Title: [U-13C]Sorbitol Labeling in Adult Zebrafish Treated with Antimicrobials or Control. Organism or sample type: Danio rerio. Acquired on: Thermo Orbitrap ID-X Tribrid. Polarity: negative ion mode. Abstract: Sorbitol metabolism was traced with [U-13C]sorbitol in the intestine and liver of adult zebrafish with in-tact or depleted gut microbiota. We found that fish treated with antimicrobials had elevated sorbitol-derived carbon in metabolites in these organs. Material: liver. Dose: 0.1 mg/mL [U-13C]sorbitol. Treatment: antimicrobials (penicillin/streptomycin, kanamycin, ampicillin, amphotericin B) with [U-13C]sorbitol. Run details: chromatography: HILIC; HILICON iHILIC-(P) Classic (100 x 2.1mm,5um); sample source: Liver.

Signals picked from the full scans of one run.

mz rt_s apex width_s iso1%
543.300 90 1.2e4 4 -
247.119 90 1.2e4 3 -
400.180 90 1.2e4 3 -
531.080 90 1.2e4 3 -
233.155 90 1.1e4 3 -
79.956 90 1.0e4 3 -
258.171 90 9.9e3 2 -
128.010 90 9.8e3 5 -
99.020 90 9.6e3 5 -
438.196 90 9.4e3 3 -
271.155 90 7.9e3 6 -
283.109 90 7.4e3 5 -
362.164 90 8.9e4 3 21
157.087 90 8.1e4 4 -
532.334 90 4.9e4 3 -
396.087 90 4.8e4 3 26
266.588 90 4.6e4 3 33
173.424 90 2.9e4 2 -
203.129 90 2.9e4 2 -
262.075 90 2.6e4 3 -
177.092 90 2.5e4 3 -
613.303 90 2.5e4 5 -
242.049 90 2.3e4 3 -
464.315 90 2.1e4 2 -
476.232 90 2.0e4 2 -
228.033 90 2.0e4 2 -
473.257 90 1.9e4 2 -
132.951 90 1.8e4 3 -
203.092 90 1.8e4 2 -
376.180 90 1.6e4 3 -
404.174 90 1.5e4 3 -
508.341 90 1.5e4 3 -
301.202 90 9.7e3 6 -
552.328 90 9.4e3 3 -
447.260 90 8.9e3 4 -
308.153 90 8.8e3 4 -
199.061 91 1.2e4 9 -
243.123 91 1.0e4 5 -
213.113 91 1.0e4 5 -
391.199 91 7.7e3 2 -
241.108 91 7.6e3 3 -
237.124 91 7.5e3 3 -
162.023 91 7.3e3 2 -
154.087 91 6.6e3 2 -
245.139 91 6.0e3 3 -
178.051 91 4.5e4 8 -
143.071 91 3.7e4 6 -
189.113 91 3.7e4 4 -
188.101 91 2.5e4 4 -
296.096 91 1.9e4 4 -
101.061 91 1.8e4 5 -
182.046 91 1.1e4 2 -
215.092 91 1.1e4 4 -
447.311 91 1.0e4 2 -
127.015 91 9.6e3 8 -
331.149 91 7.4e3 2 -
285.126 91 6.5e3 2 -
112.052 92 1.4e4 8 -
201.077 92 6.1e3 5 -
125.899 92 5.2e3 4 -
96.970 92 1.7e4 6 -
206.082 92 7.2e3 3 -
614.305 92 6.9e3 3 -
87.045 92 3.9e3 3 -
173.082 93 3.3e4 10 -
190.054 93 6.9e3 6 -
156.946 93 4.0e3 4 -
177.040 93 3.0e3 4 -
234.080 93 5.7e4 5 7
174.956 93 3.8e4 8 -
169.098 93 1.0e4 6 -
161.082 93 8.3e3 10 -
101.025 93 6.9e3 3 -
297.076 93 6.0e3 2 -
273.134 93 4.6e3 3 -
151.040 93 3.7e3 3 -
132.868 93 7.1e3 8 -
213.015 93 6.2e3 11 -
147.946 93 5.7e3 13 -
180.030 94 2.2e4 13 -
159.066 94 1.6e4 18 -
147.030 94 8.5e3 13 -
134.865 94 3.1e3 9 -
123.902 94 2.6e4 10 -
201.025 94 1.9e4 9 -
174.992 94 4.8e3 6 -
173.045 94 4.8e3 8 -
553.282 94 3.1e3 8 -
156.998 95 3.4e3 11 -
125.900 96 8.9e3 10 -
111.020 96 3.6e3 14 -
82.041 96 3.3e3 6 -
131.071 97 2.8e4 19 -
227.092 97 5.0e3 13 -
127.015 97 4.2e3 3 -
182.047 97 3.2e3 9 -
124.041 100 3.1e3 5 -
103.040 102 4.6e4 15 -
175.061 102 2.3e4 15 -
101.024 104 1.1e4 23 -
82.041 104 3.3e3 4 -
122.024 105 3.1e3 5 -
130.087 105 1.7e4 47 -
114.936 105 4.0e3 10 -
185.010 106 4.9e3 4 -
162.982 107 5.6e4 48 -
137.024 107 7.5e3 16 -
161.082 108 3.3e3 3 -
101.061 108 3.3e3 5 -
146.966 108 1.8e4 11 -
134.894 110 8.2e3 26 -
127.001 112 4.1e3 16 -
101.025 113 3.0e3 4 -
116.072 113 4.3e3 3 -
227.203 113 3.2e3 6 -
817.579 114 5.7e3 18 -
112.988 114 4.4e3 8 -
117.020 114 3.4e3 3 -
258.000 115 8.1e3 7 -
143.991 115 7.6e3 10 -
838.560 115 5.3e3 8 -
612.334 115 5.0e3 8 -
834.528 116 5.9e3 5 -
95.980 116 4.4e3 9 -
99.006 116 4.3e3 10 -
114.936 116 3.8e3 3 -
341.269 116 3.7e3 2 -
308.027 116 3.2e3 4 -
864.575 116 2.6e4 12 48
816.576 116 1.3e4 15 -
201.113 116 6.9e3 14 -
329.152 116 6.6e3 5 -
883.532 116 6.3e3 3 49
303.232 116 5.4e3 9 -
396.087 116 5.0e3 9 -
378.232 116 4.2e3 12 -
761.582 116 3.6e3 6 -
886.553 116 3.5e3 8 -
844.606 116 3.3e3 3 -
515.268 116 3.1e3 7 -
482.316 116 3.0e3 4 -
157.050 117 4.2e4 11 -
174.956 117 9.2e3 6 -
444.090 117 8.8e3 18 -
582.377 117 8.2e3 8 43
175.097 117 6.5e3 9 -
578.346 117 6.3e3 12 -
232.980 117 5.0e3 4 -
215.092 117 4.8e3 3 -
126.031 117 4.6e3 19 -
120.035 117 4.3e3 4 -
464.314 117 3.5e3 3 -
839.563 117 3.2e3 9 -
356.171 117 2.2e4 10 -
147.030 117 1.2e4 16 -
437.267 117 1.1e4 7 -
135.030 117 6.7e3 11 -
87.003 117 6.1e3 6 -
112.999 117 5.8e3 5 -
818.590 117 5.6e3 10 -
174.899 117 4.8e3 18 -
99.045 117 4.4e3 13 -
163.040 117 4.1e3 10 -
156.991 118 3.3e4 38 -
129.092 118 1.3e4 23 -
524.278 118 9.7e3 13 -
94.990 118 7.5e3 5 -
193.052 118 4.7e3 11 -
87.045 118 3.9e3 4 -
115.051 118 3.7e3 10 -
553.282 118 3.6e3 9 -
116.934 118 3.5e3 2 -
316.122 118 3.5e3 6 -
197.118 118 2.9e3 8 -
172.958 118 2.1e4 11 -
87.009 118 1.5e4 21 -
208.064 118 4.9e3 5 -
335.087 118 4.9e3 13 -
271.105 118 4.7e3 7 -
530.912 118 3.9e3 17 -
144.045 118 3.3e3 7 -
217.003 119 9.1e4 20 -
78.959 119 5.0e4 10 -
151.043 119 1.9e4 3 -
76.970 119 1.6e4 11 -
115.040 119 1.1e4 20 -
169.098 119 1.1e4 21 -
80.975 119 9.1e3 4 -
357.175 119 5.5e3 13 -
147.947 119 5.0e3 4 -
259.580 119 4.9e3 11 -
146.046 119 4.7e3 14 -
99.009 119 4.3e3 4 -
187.061 119 3.9e3 7 -
174.992 119 3.2e3 7 -
180.030 119 2.4e4 21 -
234.080 119 1.9e4 11 -
228.033 119 1.4e4 13 -
409.236 119 1.3e4 4 23
88.041 119 6.6e3 10 -
